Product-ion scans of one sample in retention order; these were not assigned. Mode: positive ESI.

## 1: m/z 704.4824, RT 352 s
184.0738 999
185.0763 180
686.5712 31

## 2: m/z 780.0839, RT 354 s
184.0733 999
357.0669 113
359.1089 38
446.1262 84

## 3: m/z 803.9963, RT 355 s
124.9999 49
184.0745 999
185.0771 215
502.3261 94
621.4916 35
744.6087 38
745.5620 995
782.5711 52
783.5661 253
783.5975 104

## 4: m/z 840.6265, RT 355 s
184.0739 135
782.5750 999
840.6284 171

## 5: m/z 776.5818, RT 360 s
184.0737 188
223.0633 14
267.0046 12
281.0544 32
297.0855 10
341.0175 26
355.0723 66
355.1049 9
371.1030 60
429.0894 32
445.1222 32
502.3227 8
503.1092 32
519.1426 15
604.5411 8
741.1990 14
774.0920 8
776.5824 999

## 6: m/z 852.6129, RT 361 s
124.9990 12
184.0732 223
355.0739 15
357.0660 14
600.5051 15
622.4959 11
669.4907 184
669.5970 52
793.4793 182
793.5989 34
794.5755 134
834.6049 341
849.8682 13
852.6115 999

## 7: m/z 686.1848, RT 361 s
223.0636 95
266.9998 170
281.0519 209
297.0836 84
341.0224 32
355.0710 999
371.1028 840
373.0813 30
429.0911 76
669.1590 42
686.1851 745

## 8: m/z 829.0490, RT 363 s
146.9813 57
623.5096 116
645.4865 999
646.4813 54
769.4811 920
770.4916 100
807.5684 46
829.0578 108

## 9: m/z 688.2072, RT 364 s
207.0336 85
223.0649 235
224.0658 118
225.0614 112
267.0003 154
281.0526 346
282.0552 178
283.0490 198
297.0836 130
299.0844 124
355.0710 736
356.0711 407
357.0691 999
371.1013 599
372.1046 374
373.0998 784
429.0886 119
431.0883 121

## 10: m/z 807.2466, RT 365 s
125.0004 69
184.0740 999
185.0764 34
804.0106 36

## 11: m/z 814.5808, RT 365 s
184.0742 174
185.0755 25
186.0819 7
342.3067 9
498.3539 11
625.5264 8
627.5327 28
628.5359 32
629.5428 150
631.5321 12
673.5284 33
755.5057 13
756.5455 26
806.5599 27
814.5755 999

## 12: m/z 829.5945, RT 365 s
146.9828 33
624.5096 77
645.4874 122
646.4908 951
769.4788 85
770.4863 999

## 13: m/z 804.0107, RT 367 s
86.0982 408
184.0749 939
185.0768 80
185.0899 40
198.0902 117
732.6064 159
732.6332 199
743.6226 40
782.5696 356
783.5780 999
784.5905 82
801.1224 125

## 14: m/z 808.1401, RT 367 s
125.0004 51
184.0737 999
185.0774 146
805.0168 39
806.5709 37

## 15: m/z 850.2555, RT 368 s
207.0333 45
221.0851 49
223.0646 115
267.0006 160
281.0529 311
297.0842 124
341.0202 322
355.0724 999
371.1036 850
415.0395 66
429.0915 471
445.1229 543
503.1104 179
519.1418 110
577.1298 87
593.1597 31
815.2195 363
850.2561 715

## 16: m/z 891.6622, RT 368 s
59.0651 27
86.0984 55
184.0737 27
198.0899 42
223.0629 18
267.0022 70
281.0537 67
341.0213 106
355.0718 147
359.0319 14
371.1032 47
415.0330 13
429.0884 50
445.1203 14
820.5914 132
832.5884 13
833.5941 262
891.6646 999

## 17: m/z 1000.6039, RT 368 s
184.0740 106
806.5729 999
1000.5990 235

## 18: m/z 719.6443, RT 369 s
184.0733 999
185.0764 331
186.0779 130
701.5876 37

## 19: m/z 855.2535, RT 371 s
283.0517 45
343.0150 53
355.0730 70
356.0727 91
357.0694 157
358.0695 115
359.0684 61
371.1039 36
372.1028 57
373.1011 97
374.1023 78
375.1003 37
431.0872 51
432.0869 55
447.1201 51
448.1207 71
820.2144 141
855.2491 999

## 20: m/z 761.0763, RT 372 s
125.0011 52
184.0742 999
185.0770 264
186.0784 107
758.1667 32
758.5694 53

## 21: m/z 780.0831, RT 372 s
184.0746 999
185.0791 177
186.0811 152
503.3296 42
577.5146 134
758.5601 358
758.5890 128
759.5823 690
759.6156 102
760.5771 332

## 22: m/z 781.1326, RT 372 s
86.0991 33
125.0001 40
146.9832 183
184.0748 701
575.5079 142
597.4881 999
721.4816 848
759.5709 33
778.0867 99

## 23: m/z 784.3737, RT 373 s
125.0012 41
184.0743 999
185.0772 247
186.0784 70

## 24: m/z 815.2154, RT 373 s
221.0839 189
221.1007 94
267.0030 415
281.0486 399
341.0282 293
355.0730 999
526.3361 728
627.5341 477
815.2059 699
815.2274 362

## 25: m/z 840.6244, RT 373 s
184.0746 169
782.5713 999
840.6213 161

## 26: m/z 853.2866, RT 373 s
281.0517 277
341.0183 340
342.0198 308
343.0161 334
355.0718 814
356.0712 848
357.0702 999
358.0717 535
371.1026 569
372.1039 650
373.1024 570
430.0954 443
431.0912 309
432.0897 259
446.1295 437
447.1245 308
448.1242 396
818.2152 654

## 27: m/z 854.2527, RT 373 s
281.0522 62
343.0192 58
355.0737 108
356.0717 200
357.0706 244
358.0690 84
359.0697 72
371.1023 92
372.1021 70
373.1019 204
429.0912 63
431.0848 98
445.1243 60
447.1224 63
448.1201 86
819.2107 154
819.2458 63
854.2548 999

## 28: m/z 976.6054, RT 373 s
184.0744 113
782.5738 999
976.6003 194

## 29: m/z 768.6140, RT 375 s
184.0741 714
579.5370 999
599.5065 89
627.5330 182
751.5558 67
758.5639 32
759.5784 91
760.5757 57
761.5778 34

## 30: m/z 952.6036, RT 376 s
184.0738 130
758.5726 999
952.6023 218

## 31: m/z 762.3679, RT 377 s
125.0004 138
184.0740 999
185.0776 229
186.0796 335
577.5286 103
760.1987 119

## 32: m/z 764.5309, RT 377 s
579.5373 999
623.5038 294
764.5419 795

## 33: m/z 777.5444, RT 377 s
184.0726 28
223.0636 35
281.0514 53
341.0204 48
355.0798 31
356.0741 101
371.1033 101
372.1039 100
416.0312 33
429.0940 47
445.1224 55
478.3277 84
502.3337 122
575.4998 99
579.5269 47
649.4289 73
742.1968 112
777.5519 999

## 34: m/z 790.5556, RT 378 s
184.0732 406
478.3336 34
502.3241 89
503.3505 45
601.5208 37
605.5479 228
649.5212 999
731.5130 47

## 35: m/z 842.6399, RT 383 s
184.0735 235
659.5027 41
783.5020 53
784.5894 999
842.6330 225

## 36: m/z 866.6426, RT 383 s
184.0730 142
808.5892 999
866.6415 136

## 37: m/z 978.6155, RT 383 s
184.0741 115
784.5897 999
978.6174 287

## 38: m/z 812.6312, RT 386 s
184.0738 564
185.0771 188
186.0783 147
341.3062 84
627.5358 999
810.0347 33

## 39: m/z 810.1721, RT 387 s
125.0007 53
184.0742 999
185.0769 163
807.0259 46

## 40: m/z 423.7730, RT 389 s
124.9993 37
162.9467 34
163.0181 40
295.1953 62
343.1948 116
369.2124 999
419.2526 131
423.7767 142

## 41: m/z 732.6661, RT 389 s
184.0738 999
185.0763 186
714.6039 45
730.2965 39

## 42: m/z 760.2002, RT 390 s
184.0733 483
223.0625 66
281.0511 204
341.0204 133
341.0500 102
355.0717 470
371.1038 555
429.0911 137
445.1279 267
570.5021 185
570.5328 79
760.2025 999

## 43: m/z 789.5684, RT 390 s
146.9828 11
184.0728 117
526.3370 6
581.5331 15
584.5079 7
604.5410 50
604.5591 11
606.4933 39
625.5156 10
625.5453 11
711.5199 10
729.4880 26
729.5101 11
730.4888 130
731.6146 73
766.5626 10
787.0367 8
789.5671 999

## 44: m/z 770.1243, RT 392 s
86.1001 47
125.0037 136
184.0725 999
185.0761 223
479.3299 55
601.5208 114
641.9265 64

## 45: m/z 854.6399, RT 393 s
184.0736 163
796.5891 999
854.6385 152

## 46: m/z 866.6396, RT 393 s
184.0738 125
808.5893 999
866.6425 139

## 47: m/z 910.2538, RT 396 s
184.0724 75
281.0518 70
341.0180 108
355.0719 344
371.1006 99
371.1180 45
429.0895 351
445.1231 61
503.1073 45
563.0741 33
637.0963 46
651.1404 29
653.1077 41
859.1689 43
873.1991 29
875.1558 77
875.1833 127
910.2487 999

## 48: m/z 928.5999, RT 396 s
184.0734 113
734.5729 999
928.6067 279

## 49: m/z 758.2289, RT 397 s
184.0732 999
185.0756 31
355.0721 32
756.1948 76
758.2301 240

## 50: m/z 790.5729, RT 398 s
184.0732 13
237.0820 17
266.9983 11
281.0519 25
341.0195 18
355.0714 46
371.1023 39
429.0905 33
445.1222 26
503.1122 27
585.5274 20
605.5518 102
607.5099 50
649.5249 8
731.5026 228
741.1965 22
755.2149 10
790.5753 999

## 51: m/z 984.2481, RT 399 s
184.0735 442
266.9988 45
281.0552 98
326.9685 55
341.0178 80
355.0713 252
371.1017 93
429.0870 180
489.0676 77
503.1102 75
563.0850 50
579.1102 118
637.0966 65
711.1078 54
834.5990 228
834.6288 69
949.2037 283
984.2381 999

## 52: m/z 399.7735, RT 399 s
163.0156 41
295.1967 230
321.2106 999
339.2227 95
399.7707 179

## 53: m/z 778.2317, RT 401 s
124.9953 74
184.0734 999
185.0758 537
186.0724 185
266.9966 46
297.0826 33
355.0780 255
356.0673 53
357.0726 220
371.0994 55
373.0959 40
445.1118 153
446.1268 60
447.1299 80
762.5858 174
778.2230 562

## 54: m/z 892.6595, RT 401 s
184.0730 115
834.6032 999
892.6565 105

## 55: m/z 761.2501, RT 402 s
125.0003 60
184.0742 999
185.0769 55
223.0657 79
267.0003 86
267.9980 51
281.0525 112
282.0530 70
341.0198 136
342.0199 103
355.0714 443
356.0727 404
371.1025 492
372.1038 429
429.0909 125
430.0912 171
445.1215 140
446.1237 198

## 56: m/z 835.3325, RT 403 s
125.0006 52
184.0744 999
185.0771 92
832.9606 38

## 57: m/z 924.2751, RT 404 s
207.0328 43
221.0850 56
223.0646 96
267.0001 155
281.0526 286
297.0841 94
341.0198 366
355.0723 939
371.1034 961
415.0382 61
429.0910 886
445.1223 637
503.1099 154
519.1414 145
577.1280 42
651.1475 56
889.2383 466
924.2754 999

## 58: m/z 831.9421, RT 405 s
184.0728 797
185.0763 81
506.3619 87
689.4472 47
773.5208 83
810.5615 51
810.5980 610
810.6318 142
810.6579 51
811.6083 999
811.6492 126

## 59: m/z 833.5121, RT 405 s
146.9810 49
184.0742 181
628.5377 87
649.5188 227
650.5214 855
773.5134 106
774.5157 999
830.9579 68

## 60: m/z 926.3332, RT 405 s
267.0007 148
281.0519 261
341.0184 344
342.0195 159
343.0173 229
355.0712 999
356.0732 412
357.0690 543
371.1024 690
372.1032 359
373.1016 506
429.0911 540
430.0908 328
431.0899 496
445.1223 375
446.1225 262
447.1200 366
891.2331 764

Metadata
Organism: Rattus norvegicus
Study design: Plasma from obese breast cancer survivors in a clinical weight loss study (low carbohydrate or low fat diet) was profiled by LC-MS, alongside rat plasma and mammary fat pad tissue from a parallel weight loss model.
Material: plasma
Method: QTOF positive mode
Title: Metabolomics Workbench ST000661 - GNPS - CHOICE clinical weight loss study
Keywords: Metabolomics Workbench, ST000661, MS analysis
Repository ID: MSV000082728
